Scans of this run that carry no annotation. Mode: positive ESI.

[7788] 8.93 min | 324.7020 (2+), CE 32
data = [(314.9703, 478), (308.9710, 365), (296.9550, 392), (278.9457, 491), (220.8839, 513), (218.8709, 625), (202.8764, 1000), (112.1143, 430), (110.0723, 498), (84.0815, 464)]

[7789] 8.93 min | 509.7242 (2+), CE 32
data = [(509.7248, 1000), (488.2113, 116), (487.7093, 244), (428.1825, 197), (396.0985, 231), (356.6419, 118), (333.1297, 297), (136.0759, 313), (86.0960, 139), (74.0598, 128)]

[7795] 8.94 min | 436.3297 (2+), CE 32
data = [(436.3310, 1000), (427.8238, 291), (427.3246, 470), (426.8232, 192), (418.8128, 91), (418.3179, 127), (299.2019, 87), (129.1395, 128), (112.1123, 526), (84.0807, 282)]

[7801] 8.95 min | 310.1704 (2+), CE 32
data = [(317.2124, 322), (299.2003, 1000), (267.1089, 632), (249.0982, 820), (221.1028, 512), (176.0820, 200), (156.0772, 454), (110.0714, 665), (85.0285, 224), (84.0445, 224)]

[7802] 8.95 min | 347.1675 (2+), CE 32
data = [(672.3467, 37), (671.3476, 155), (614.3513, 16), (613.3411, 65), (347.1675, 1000), (86.7977, 7), (86.7855, 6), (74.5890, 5)]

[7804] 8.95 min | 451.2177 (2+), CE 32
data = [(451.2223, 440), (442.7092, 430), (442.2092, 1000), (204.0652, 381), (182.0817, 923), (165.0548, 437), (136.0755, 550), (86.0962, 524), (84.0445, 247), (72.0809, 643)]

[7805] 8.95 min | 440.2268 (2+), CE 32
data = [(486.2141, 131), (397.9063, 142), (358.1636, 144), (244.0940, 197), (182.0813, 1000), (165.0552, 756), (136.0759, 734), (123.0442, 144), (86.0963, 424), (72.0810, 768)]

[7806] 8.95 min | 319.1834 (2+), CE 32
data = [(366.0611, 266), (319.1786, 423), (296.1812, 751), (273.1796, 301), (264.1056, 482), (220.8838, 334), (202.8749, 240), (102.0551, 260), (86.0966, 1000), (84.0447, 783)]

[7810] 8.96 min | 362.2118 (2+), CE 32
data = [(576.3668, 92), (466.3389, 93), (465.3390, 342), (420.3109, 158), (335.1964, 95), (241.0807, 100), (213.0862, 110), (195.0754, 103), (102.0550, 186), (84.0445, 1000)]

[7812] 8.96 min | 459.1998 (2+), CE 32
data = [(450.6876, 934), (450.1946, 946), (377.6667, 551), (354.6789, 405), (319.5656, 371), (184.1698, 383), (136.0762, 1000), (133.0869, 439), (89.0604, 577), (71.2835, 361)]

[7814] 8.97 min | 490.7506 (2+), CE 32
data = [(444.2870, 129), (317.2120, 37), (266.9641, 41), (201.1247, 46), (156.0769, 781), (112.0870, 37), (110.0715, 1000), (95.0602, 68), (83.0601, 41), (72.0804, 49)]

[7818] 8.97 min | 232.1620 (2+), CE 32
data = [(428.2811, 113), (232.1606, 59), (223.6581, 256), (223.1569, 1000), (214.1523, 105), (183.9113, 42), (181.1293, 57), (166.1045, 195), (157.0995, 42), (84.0808, 166)]

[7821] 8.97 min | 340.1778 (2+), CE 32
data = [(658.3712, 57), (657.3674, 210), (340.1781, 1000), (85.0499, 7), (85.0368, 8)]

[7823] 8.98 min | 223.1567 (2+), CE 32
data = [(227.0219, 105), (225.0431, 1000), (207.0323, 69), (191.1044, 323)]

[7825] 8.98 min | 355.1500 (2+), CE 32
data = [(687.2985, 71), (669.7391, 37), (355.1521, 1000), (334.1342, 36), (297.0858, 32), (261.0222, 241), (233.0709, 46), (216.6538, 34), (84.0803, 45)]

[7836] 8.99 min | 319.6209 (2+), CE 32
data = [(322.9518, 725), (319.6209, 976), (304.9474, 352), (221.8835, 242), (220.8826, 1000), (218.8672, 846), (203.8786, 374), (202.8728, 866), (89.0596, 332), (86.0966, 333)]

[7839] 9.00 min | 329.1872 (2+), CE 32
data = [(569.3118, 256), (526.2875, 142), (525.2892, 664), (481.2605, 591), (437.2360, 259), (177.1128, 302), (166.0897, 195), (144.0769, 263), (133.0858, 541), (89.0598, 1000)]

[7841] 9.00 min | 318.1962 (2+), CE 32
data = [(300.2050, 336), (229.1463, 214), (218.8690, 142), (177.1129, 190), (133.0863, 607), (124.0812, 163), (102.0674, 280), (89.0598, 1000), (80.0546, 250), (73.0286, 216)]

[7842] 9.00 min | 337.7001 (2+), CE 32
data = [(525.2914, 456), (481.2604, 376), (315.1550, 484), (277.0992, 287), (233.0697, 425), (218.8698, 242), (188.1044, 239), (144.0782, 235), (133.0862, 432), (89.0598, 1000)]

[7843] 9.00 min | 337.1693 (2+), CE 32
data = [(525.3007, 34), (481.2711, 38), (337.1722, 1000), (322.9277, 32), (315.1562, 65), (233.0729, 35), (218.8668, 44), (196.0871, 33), (133.0875, 35), (89.0598, 69)]

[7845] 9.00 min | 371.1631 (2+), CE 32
data = [(419.2270, 78), (348.6612, 216), (348.1606, 1000), (326.1479, 124), (321.1245, 51), (302.8155, 42), (277.0966, 113), (233.0717, 170), (207.0539, 65), (189.0448, 60)]

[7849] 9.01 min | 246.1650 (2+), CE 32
data = [(246.1660, 242), (237.6612, 258), (237.1599, 1000), (228.1547, 123), (217.9539, 180), (213.9594, 115), (199.9437, 134), (183.9122, 352), (180.1077, 186), (114.1028, 94)]

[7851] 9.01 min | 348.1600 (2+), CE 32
data = [(657.3599, 101), (348.1602, 1000), (333.8580, 72), (326.1475, 86), (277.0947, 86), (233.0701, 121), (217.0618, 58), (207.0531, 103), (189.0448, 103), (142.4921, 49)]

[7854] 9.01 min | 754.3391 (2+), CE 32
data = [(937.0961, 184), (936.7335, 170), (394.1778, 254), (269.1619, 157), (164.0811, 171), (163.0741, 330), (136.0875, 468), (135.0788, 222), (134.0712, 389), (110.0715, 1000)]

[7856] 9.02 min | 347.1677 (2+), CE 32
data = [(671.3059, 136), (365.1660, 210), (329.1426, 1000), (311.1326, 171), (239.0945, 145), (128.6772, 128), (112.1099, 102), (74.8545, 108)]

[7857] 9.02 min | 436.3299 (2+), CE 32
data = [(436.3300, 1000), (427.8222, 230), (427.3211, 461), (426.8196, 214), (418.8133, 119), (418.3134, 106), (129.1390, 141), (112.1123, 516), (98.0967, 77), (84.0808, 249)]

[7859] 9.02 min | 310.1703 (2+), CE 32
data = [(292.6755, 43), (251.1288, 104), (218.8696, 48), (208.8850, 53), (149.0966, 107), (121.1015, 112), (107.0857, 33), (100.3925, 33), (85.0286, 1000), (60.0809, 67)]

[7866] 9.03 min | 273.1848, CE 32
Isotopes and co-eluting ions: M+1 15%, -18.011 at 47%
data = [(273.1810, 1000), (255.1741, 178), (237.1636, 73), (211.1484, 55), (181.1012, 54), (171.1168, 100), (155.0857, 89), (145.1014, 106), (131.0856, 79), (129.0700, 101)]

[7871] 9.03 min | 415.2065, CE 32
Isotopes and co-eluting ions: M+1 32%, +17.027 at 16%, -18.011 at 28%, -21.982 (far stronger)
data = [(415.2067, 1000), (397.2042, 25), (371.1827, 8), (353.1711, 15)]

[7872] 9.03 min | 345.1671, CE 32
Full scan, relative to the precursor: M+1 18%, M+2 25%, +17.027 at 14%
data = [(327.0993, 1000), (296.9518, 534), (279.0879, 461), (278.9437, 522), (266.2161, 588), (202.8728, 394), (189.0353, 399), (166.9814, 371), (112.1125, 311), (72.9374, 692)]

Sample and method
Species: Homo sapiens
Instrument: Thermo Q Exactive HF-X Orbitrap
Birth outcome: Not-live birth
Material: seminal plasma
Clinical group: low semen quality
This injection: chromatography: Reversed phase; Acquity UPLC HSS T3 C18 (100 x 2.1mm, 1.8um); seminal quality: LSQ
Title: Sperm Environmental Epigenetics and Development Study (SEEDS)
